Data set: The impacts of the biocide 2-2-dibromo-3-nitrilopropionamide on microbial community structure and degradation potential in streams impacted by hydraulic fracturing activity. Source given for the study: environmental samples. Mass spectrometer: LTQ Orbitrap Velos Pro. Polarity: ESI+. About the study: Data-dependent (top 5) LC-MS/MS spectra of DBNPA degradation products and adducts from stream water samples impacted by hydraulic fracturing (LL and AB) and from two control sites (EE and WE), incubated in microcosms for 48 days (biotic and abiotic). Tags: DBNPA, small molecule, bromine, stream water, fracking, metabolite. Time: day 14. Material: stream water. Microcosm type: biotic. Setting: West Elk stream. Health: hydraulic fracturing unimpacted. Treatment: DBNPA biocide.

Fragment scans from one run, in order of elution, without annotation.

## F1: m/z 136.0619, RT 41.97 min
- 58.0647: 5
- 107.9506: 16
- 117.9348: 100

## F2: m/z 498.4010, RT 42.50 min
- 255.1705: 9
- 337.2123: 23
- 354.2382: 15
- 355.2228: 14
- 372.2493: 4
- 382.2339: 22
- 385.3176: 12
- 410.2657: 7
- 426.2592: 7
- 443.2864: 7
- 445.2821: 7
- 454.2936: 7
- 454.3496: 4
- 455.3232: 15
- 463.2928: 16
- 481.3022: 100
- 481.3384: 59
- 482.2867: 9
- 482.3433: 15

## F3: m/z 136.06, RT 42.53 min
- 107.9505: 19
- 117.9349: 100

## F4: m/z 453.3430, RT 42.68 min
- 209.1663: 19
- 210.1503: 6
- 226.1929: 10
- 336.2304: 18
- 417.3257: 5
- 435.3361: 100
- 436.3394: 31
- 453.3464: 88

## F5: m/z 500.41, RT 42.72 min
- 167.9786: 7
- 206.7762: 6
- 227.9763: 6
- 273.1967: 6
- 309.1719: 7
- 327.7712: 6
- 333.7622: 7
- 336.2140: 8
- 337.2138: 11
- 338.2159: 21
- 355.2247: 6
- 355.2401: 7
- 383.0589: 6
- 383.2376: 16
- 455.2966: 8
- 455.3499: 7
- 459.7740: 6
- 464.2947: 10
- 471.3835: 6
- 481.9467: 6
- 482.3066: 100

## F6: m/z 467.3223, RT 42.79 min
- 336.2282: 5
- 337.2123: 12
- 354.2389: 16
- 449.3122: 100

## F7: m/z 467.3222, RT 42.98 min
- 210.1490: 6
- 211.1524: 5
- 336.2286: 6
- 337.2129: 18
- 337.2309: 14
- 338.2158: 36
- 341.2626: 4
- 354.2391: 8
- 355.2421: 25
- 432.3051: 7
- 449.3125: 9
- 450.3157: 100
- 451.2997: 14

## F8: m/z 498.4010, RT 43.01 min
- 272.1965: 8
- 337.2121: 22
- 354.2388: 12
- 355.2234: 8
- 382.2336: 25
- 385.3169: 5
- 396.2498: 4
- 410.2638: 5
- 426.2577: 5
- 437.3127: 4
- 443.2859: 6
- 445.2810: 5
- 454.2904: 7
- 454.3460: 10
- 455.3225: 19
- 463.2912: 18
- 481.3021: 100

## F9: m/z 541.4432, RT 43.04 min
- 201.1026: 15
- 383.2373: 5
- 450.3165: 8
- 452.3322: 4
- 453.3439: 100
- 455.3183: 21
- 466.3110: 5
- 467.3205: 4
- 468.3270: 6
- 483.3160: 5
- 485.3291: 11
- 486.3366: 24
- 496.3198: 5
- 497.3522: 7
- 523.1062: 6
- 523.3323: 40
- 524.1455: 21
- 524.3433: 4

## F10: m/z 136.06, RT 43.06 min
- 58.0646: 4
- 89.9401: 7
- 107.9505: 21
- 117.9349: 100

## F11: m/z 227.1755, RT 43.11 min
- 100.1121: 46
- 117.1387: 12
- 127.0867: 8
- 139.0867: 11
- 209.1649: 100
- 210.1682: 8
- 227.1753: 10

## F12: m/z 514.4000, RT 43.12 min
- 272.1969: 10
- 273.2013: 11
- 337.2127: 13
- 338.2165: 17
- 351.7605: 6
- 354.2423: 7
- 354.2785: 6
- 355.2416: 10
- 368.2545: 8
- 382.2338: 16
- 383.2370: 19
- 426.1459: 29
- 440.3358: 100
- 450.3199: 58
- 451.3270: 16
- 468.3307: 41
- 469.3107: 55
- 478.2795: 7
- 486.3351: 21
- 495.2392: 7
- 496.2863: 61
- 497.2546: 16

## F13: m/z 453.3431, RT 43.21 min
- 209.1664: 19
- 210.1504: 6
- 226.1930: 10
- 336.2305: 17
- 417.3257: 4
- 435.3362: 100
- 436.3396: 28
- 453.3466: 81

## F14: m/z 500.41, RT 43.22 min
- 337.2133: 5
- 338.2174: 16
- 355.2441: 5
- 356.2303: 4
- 382.2352: 4
- 383.2392: 15
- 386.3239: 10
- 427.2652: 6
- 444.2924: 6
- 446.2884: 6
- 455.2984: 7
- 456.3286: 22
- 464.2975: 15
- 482.3079: 100

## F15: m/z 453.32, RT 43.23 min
- 209.1662: 14
- 210.1502: 4
- 226.1928: 7
- 336.2302: 15
- 435.3357: 100

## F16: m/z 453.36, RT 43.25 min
- 209.1660: 12
- 226.1927: 6
- 336.2300: 12
- 435.3354: 100

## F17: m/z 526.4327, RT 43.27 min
- 337.2147: 12
- 355.2440: 12
- 356.2464: 16
- 375.7679: 13
- 424.3335: 10
- 433.3100: 11
- 441.3409: 16
- 442.3441: 50
- 448.3304: 17
- 450.3183: 19
- 451.3280: 100
- 452.3293: 41
- 453.3362: 32
- 466.3408: 46
- 469.3403: 30
- 470.3393: 30
- 471.3466: 16
- 480.3278: 14
- 481.3305: 21
- 484.3518: 24
- 506.2569: 15
- 508.3517: 54

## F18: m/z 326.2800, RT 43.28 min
- 100.1121: 3
- 182.1540: 4
- 199.2170: 5
- 209.1650: 55
- 210.1490: 44
- 227.1756: 23
- 308.2698: 66
- 309.2539: 3
- 326.2803: 100

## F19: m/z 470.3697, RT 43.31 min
- 209.1649: 17
- 210.1683: 4
- 226.1439: 29
- 227.1473: 7
- 227.1754: 9
- 243.1705: 31
- 244.1740: 8
- 335.1964: 8
- 341.2912: 5
- 343.3069: 6
- 353.2072: 33
- 354.2107: 16
- 433.3175: 10
- 434.3211: 11
- 451.3281: 58
- 452.3317: 100
- 453.3156: 9

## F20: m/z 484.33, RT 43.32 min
- 337.2127: 7
- 338.2158: 15
- 354.2104: 8
- 354.2390: 7
- 355.2422: 17
- 371.2383: 4
- 383.2377: 6
- 411.2694: 5
- 428.2951: 8
- 430.2901: 5
- 439.3001: 12
- 448.3001: 22
- 465.3064: 6
- 466.3110: 100
- 467.2947: 50

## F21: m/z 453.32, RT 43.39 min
- 209.1649: 12
- 226.1915: 6
- 336.2281: 13
- 435.3330: 100

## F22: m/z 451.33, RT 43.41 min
- 205.1337: 8
- 206.1370: 7
- 207.1492: 7
- 208.1333: 2
- 209.1649: 7
- 210.1490: 2
- 210.1683: 2
- 308.2051: 3
- 322.2683: 3
- 324.2646: 9
- 334.2126: 3
- 336.2280: 6
- 337.2314: 6
- 354.2387: 2
- 432.3052: 21
- 433.3177: 44
- 451.3279: 100

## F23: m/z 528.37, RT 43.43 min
- 337.2120: 11
- 354.2386: 35
- 368.2533: 5
- 431.3040: 6
- 433.3187: 6
- 449.3127: 77
- 451.3283: 100
- 452.3319: 13
- 453.3313: 9
- 465.3072: 9
- 467.3234: 30
- 469.3390: 28
- 470.3433: 7
- 473.3330: 7
- 483.3188: 51
- 510.2923: 13
- 510.3671: 27

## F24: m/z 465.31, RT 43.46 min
- 336.2283: 5
- 337.2122: 11
- 338.2439: 5
- 352.2234: 4
- 354.2388: 11
- 368.2181: 12
- 382.2338: 100
- 447.2968: 72
- 448.2805: 8
- 465.3072: 9

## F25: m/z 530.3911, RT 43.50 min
- 185.9454: 4
- 268.0409: 4
- 283.9087: 4
- 412.7991: 4
- 451.3275: 90
- 455.9232: 4
- 467.3270: 4
- 485.3328: 100
- 486.3323: 4
- 512.2813: 12
- 522.2012: 4
- 526.3944: 5

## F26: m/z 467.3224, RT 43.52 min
- 209.1650: 7
- 210.1491: 10
- 211.1524: 4
- 223.1441: 5
- 227.1754: 5
- 241.1547: 5
- 336.2284: 12
- 337.2126: 23
- 337.2299: 12
- 338.2158: 30
- 340.2596: 4
- 354.2389: 17
- 355.2422: 23
- 431.3018: 9
- 432.3051: 8
- 449.3124: 45
- 450.3157: 100
- 451.2997: 16
- 467.3229: 11

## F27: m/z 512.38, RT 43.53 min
- 210.1500: 6
- 227.1751: 5
- 242.1385: 11
- 268.1654: 10
- 272.1965: 21
- 337.2120: 43
- 341.2437: 6
- 354.2382: 18
- 382.2336: 56
- 396.2122: 6
- 443.2850: 5
- 453.3337: 6
- 454.3429: 6
- 467.3238: 14
- 468.2679: 8
- 468.3060: 100
- 469.3017: 12
- 477.2712: 12
- 485.3332: 13
- 495.0833: 19
- 495.2812: 100
- 495.3174: 41

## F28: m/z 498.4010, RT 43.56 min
- 272.1978: 7
- 337.2135: 19
- 354.2397: 11
- 355.2239: 7
- 382.2355: 22
- 385.3195: 7
- 410.2678: 6
- 426.2622: 7
- 443.2885: 5
- 445.2809: 9
- 453.3346: 7
- 454.2937: 5
- 454.3493: 13
- 455.3243: 15
- 463.2939: 20
- 471.3168: 6
- 481.3040: 100

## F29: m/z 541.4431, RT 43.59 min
- 201.1025: 100
- 356.2503: 4
- 382.2339: 4
- 383.2387: 6
- 450.3164: 4
- 453.3438: 28
- 455.3190: 22
- 465.3042: 4
- 466.3118: 7
- 468.3279: 5
- 485.3295: 11
- 486.3372: 22
- 496.3231: 6
- 497.3528: 12
- 523.1133: 38
- 523.3324: 45

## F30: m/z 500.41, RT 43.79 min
- 337.2129: 6
- 338.2157: 15
- 355.2418: 9
- 356.2269: 7
- 382.2337: 4
- 383.2374: 20
- 386.3217: 9
- 411.2682: 5
- 427.2631: 7
- 438.3134: 5
- 444.2897: 7
- 446.2848: 7
- 454.3114: 5
- 455.2958: 9
- 456.3268: 24
- 464.2952: 19
- 482.3061: 100

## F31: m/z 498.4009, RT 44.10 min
- 272.1971: 7
- 337.2126: 29
- 354.2383: 14
- 355.2230: 15
- 382.2339: 30
- 385.3170: 12
- 410.2647: 6
- 426.2607: 8
- 443.2866: 6
- 445.2833: 6
- 454.2915: 10
- 454.3463: 8
- 455.3227: 24
- 463.2917: 12
- 481.1041: 17
- 481.3024: 100
- 482.1060: 5

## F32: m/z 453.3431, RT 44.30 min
- 209.1663: 19
- 210.1503: 6
- 226.1929: 11
- 336.2304: 19
- 417.3256: 4
- 435.3361: 100
- 436.3394: 30
- 453.3464: 92

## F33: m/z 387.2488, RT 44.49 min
- 227.1756: 4
- 337.2122: 45
- 355.2229: 32
- 369.2383: 100
- 387.2489: 10

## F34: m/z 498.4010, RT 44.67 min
- 159.0918: 7
- 272.1960: 8
- 337.2115: 24
- 337.3018: 5
- 354.2382: 16
- 355.2209: 11
- 382.2327: 22
- 385.3176: 7
- 391.7416: 7
- 410.2647: 6
- 426.2591: 7
- 437.3091: 6
- 443.2877: 7
- 445.2746: 5
- 454.3463: 7
- 455.3217: 26
- 463.2912: 18
- 481.1021: 35
- 481.3016: 100
- 482.1078: 10

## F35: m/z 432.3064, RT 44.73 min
- 113.1438: 6
- 120.0237: 13
- 173.8852: 8
- 209.1663: 8
- 224.0393: 6
- 224.1261: 7
- 238.1087: 8
- 241.1547: 12
- 255.1711: 13
- 273.1815: 9
- 311.1987: 6
- 313.9752: 6
- 320.9190: 100
- 322.9161: 68
- 334.2120: 9
- 336.2281: 22
- 387.7723: 7
- 388.8915: 8
- 398.3259: 11
- 411.3722: 8
- 415.2070: 44
- 415.3071: 17

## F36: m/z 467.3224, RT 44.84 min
- 336.2282: 4
- 337.2123: 12
- 354.2388: 17
- 449.3124: 100

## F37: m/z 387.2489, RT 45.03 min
- 337.2123: 28
- 355.2230: 30
- 369.2384: 100

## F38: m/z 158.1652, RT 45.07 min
- 72.0809: 4
- 96.9610: 19
- 106.9919: 6
- 113.0598: 10
- 114.0914: 44
- 116.9765: 5
- 140.1071: 100
- 141.1385: 4

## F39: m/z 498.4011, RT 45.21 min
- 128.9858: 6
- 131.8305: 5
- 138.0984: 5
- 159.0913: 6
- 255.1711: 7
- 288.1707: 4
- 301.3334: 6
- 337.2122: 25
- 355.2232: 22
- 382.2343: 18
- 391.7431: 19
- 392.2469: 15
- 426.2596: 10
- 454.3470: 7
- 455.3225: 12
- 463.2910: 10
- 466.1359: 6
- 471.3533: 6
- 481.1021: 30
- 481.3021: 71
- 481.3389: 100

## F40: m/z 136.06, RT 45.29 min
- 50.0347: 5
- 58.0647: 9
- 66.0569: 5
- 107.9503: 23
- 117.1320: 4
- 117.9348: 100
- 119.0720: 5
- 127.8644: 4

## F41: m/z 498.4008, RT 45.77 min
- 159.0918: 7
- 216.1234: 16
- 291.1939: 11
- 326.3134: 6
- 337.2130: 31
- 354.2389: 12
- 355.2229: 14
- 364.9173: 6
- 382.2356: 19
- 385.3157: 8
- 391.7437: 100
- 392.2454: 46
- 392.7470: 12
- 410.2687: 10
- 445.2818: 8
- 454.3500: 7
- 455.3224: 14
- 463.2935: 20
- 481.1026: 41
- 481.3026: 96
- 481.3388: 83
- 482.1100: 6

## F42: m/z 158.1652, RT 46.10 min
- 96.9609: 14
- 113.0598: 10
- 114.0914: 38
- 116.9762: 4
- 140.1071: 100

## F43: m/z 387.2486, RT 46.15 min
- 337.2123: 23
- 355.2229: 29
- 369.2384: 100

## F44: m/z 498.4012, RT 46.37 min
- 216.1245: 8
- 278.7615: 4
- 290.7951: 4
- 291.1961: 6
- 391.7453: 100
- 393.9936: 5
- 452.3348: 6
- 453.3449: 33
- 481.1049: 27
- 481.3401: 8
- 483.6633: 5

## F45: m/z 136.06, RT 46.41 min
- 58.0645: 8
- 72.8852: 5
- 89.9395: 6
- 94.0387: 6
- 107.9504: 20
- 117.9349: 100
- 133.8587: 7

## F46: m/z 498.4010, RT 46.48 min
- 159.0917: 7
- 216.1229: 19
- 223.2603: 5
- 248.0027: 5
- 273.2172: 7
- 298.2010: 9
- 337.2128: 15
- 355.2227: 7
- 355.9799: 6
- 358.8557: 5
- 382.2326: 8
- 385.3152: 9
- 391.7435: 100
- 392.2446: 41
- 392.7482: 11
- 397.2070: 5
- 432.7834: 10
- 453.3384: 6
- 454.3456: 8
- 455.3218: 7
- 481.1015: 23
- 481.3028: 37

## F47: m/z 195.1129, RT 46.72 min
- 109.0284: 4
- 152.0707: 5
- 154.0863: 100
- 167.1180: 12
- 168.1020: 21
- 195.1129: 9

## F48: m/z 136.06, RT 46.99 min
- 58.0645: 17
- 58.9013: 6
- 64.9165: 6
- 64.9951: 6
- 67.9629: 6
- 97.0872: 6
- 101.1152: 9
- 107.9506: 20
- 117.9349: 100

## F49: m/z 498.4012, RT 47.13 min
- 216.1236: 10
- 257.1265: 4
- 291.1921: 6
- 337.2130: 8
- 354.2379: 6
- 369.2397: 6
- 382.2357: 6
- 391.7439: 100
- 392.2456: 36
- 392.7471: 9
- 432.7832: 5
- 454.3489: 6
- 465.9399: 4
- 467.3217: 7
- 481.1030: 27
- 481.3021: 23
- 481.3385: 20
- 482.1094: 5
- 482.4784: 5

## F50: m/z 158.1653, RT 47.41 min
- 72.0807: 6
- 96.9609: 14
- 106.9922: 5
- 113.0598: 8
- 114.0914: 37
- 114.9716: 5
- 116.9765: 5
- 140.1071: 100

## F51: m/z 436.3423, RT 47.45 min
- 209.1649: 21
- 210.1490: 15
- 210.1682: 8
- 211.1523: 5
- 226.1915: 51
- 227.1950: 17
- 335.2439: 6
- 336.2282: 100
- 337.2318: 60
- 417.3225: 29
- 418.3255: 27
- 436.3360: 7

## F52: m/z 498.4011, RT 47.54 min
- 174.9165: 5
- 205.9506: 5
- 216.1231: 13
- 246.9156: 5
- 253.7611: 5
- 260.2429: 5
- 301.0737: 5
- 346.0911: 5
- 373.9128: 5
- 391.7438: 100
- 432.7885: 5
- 442.9670: 5
- 443.2198: 4
- 447.2893: 5
- 453.1649: 7
- 453.3446: 35
- 475.3164: 5
- 480.7065: 5
- 481.1041: 28
- 481.3364: 7

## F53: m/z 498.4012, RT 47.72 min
- 138.0994: 5
- 142.9975: 4
- 159.0922: 6
- 173.8855: 5
- 176.8136: 5
- 216.1235: 14
- 237.8621: 5
- 291.1938: 10
- 329.1475: 4
- 355.2228: 4
- 382.2319: 8
- 391.7437: 100
- 392.2449: 33
- 392.7470: 5
- 454.3475: 5
- 481.1028: 29
- 481.3021: 20
- 481.3413: 9
- 482.1082: 10
- 494.5371: 4

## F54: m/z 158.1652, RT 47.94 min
- 96.9610: 11
- 106.9919: 7
- 113.0598: 9
- 114.0914: 37
- 140.1071: 100

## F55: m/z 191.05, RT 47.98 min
- 58.0646: 7
- 98.9765: 8
- 116.9872: 40
- 119.0029: 19
- 129.9587: 95
- 144.9822: 100
- 145.9900: 59
- 146.9978: 16
- 162.9563: 12
- 162.9928: 9
- 175.0485: 13
- 175.9644: 19

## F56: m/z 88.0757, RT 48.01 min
- 51.5634: 5
- 54.5958: 4
- 58.0647: 12
- 70.0651: 100
- 71.0491: 21
- 71.5537: 5
- 74.1881: 5
- 82.3825: 4
- 84.8402: 4

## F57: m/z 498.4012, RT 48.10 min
- 135.8229: 4
- 137.8211: 4
- 159.0917: 4
- 164.9552: 5
- 216.1235: 12
- 291.1939: 8
- 345.2104: 4
- 391.7437: 100
- 416.2242: 5
- 453.3438: 24
- 481.1029: 29
- 481.3382: 7
- 485.2823: 4

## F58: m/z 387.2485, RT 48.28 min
- 337.2123: 29
- 355.2229: 29
- 369.2384: 100

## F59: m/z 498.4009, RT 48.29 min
- 136.0708: 4
- 137.1519: 5
- 147.1956: 6
- 171.9017: 5
- 193.7813: 4
- 213.8055: 4
- 216.1232: 13
- 246.8320: 4
- 291.1940: 10
- 345.9159: 5
- 391.7436: 100
- 392.2459: 35
- 392.7470: 20
- 395.3044: 5
- 416.6966: 5
- 432.7809: 7
- 481.1031: 37
- 481.3021: 11
- 481.3383: 7
- 481.7839: 5
- 482.1010: 7
- 482.3224: 8

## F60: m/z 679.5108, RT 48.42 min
- 209.1666: 3
- 210.1506: 1
- 226.1932: 1
- 309.2561: 1
- 326.2829: 3
- 336.2308: 6
- 337.2153: 1
- 337.2336: 1
- 435.3367: 16
- 436.3401: 4
- 452.3633: 6
- 453.3465: 3
- 453.3676: 2
- 471.3578: 1
- 562.4000: 3
- 563.4043: 1
- 569.4796: 1
- 643.4962: 2
- 644.5001: 1
- 661.5073: 11
- 662.5107: 6
- 679.5163: 100

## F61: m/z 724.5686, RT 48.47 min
- 337.2118: 8
- 354.2374: 4
- 498.3647: 10
- 580.4074: 7
- 594.3881: 5
- 608.4021: 18
- 611.4868: 7
- 663.4800: 5
- 669.4541: 5
- 671.4485: 5
- 680.4576: 9
- 681.4912: 25
- 689.4597: 20
- 707.4696: 100

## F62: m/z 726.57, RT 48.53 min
- 499.3704: 4
- 581.4160: 5
- 609.4052: 11
- 612.4911: 5
- 664.4800: 5
- 681.4626: 5
- 682.4946: 32
- 690.4608: 15
- 708.4729: 100

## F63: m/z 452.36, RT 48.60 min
- 209.1649: 56
- 210.1489: 8
- 226.1915: 27
- 227.1754: 12
- 228.1594: 7
- 336.2282: 45
- 343.3065: 11
- 434.3491: 42
- 435.3330: 12
- 452.3595: 100
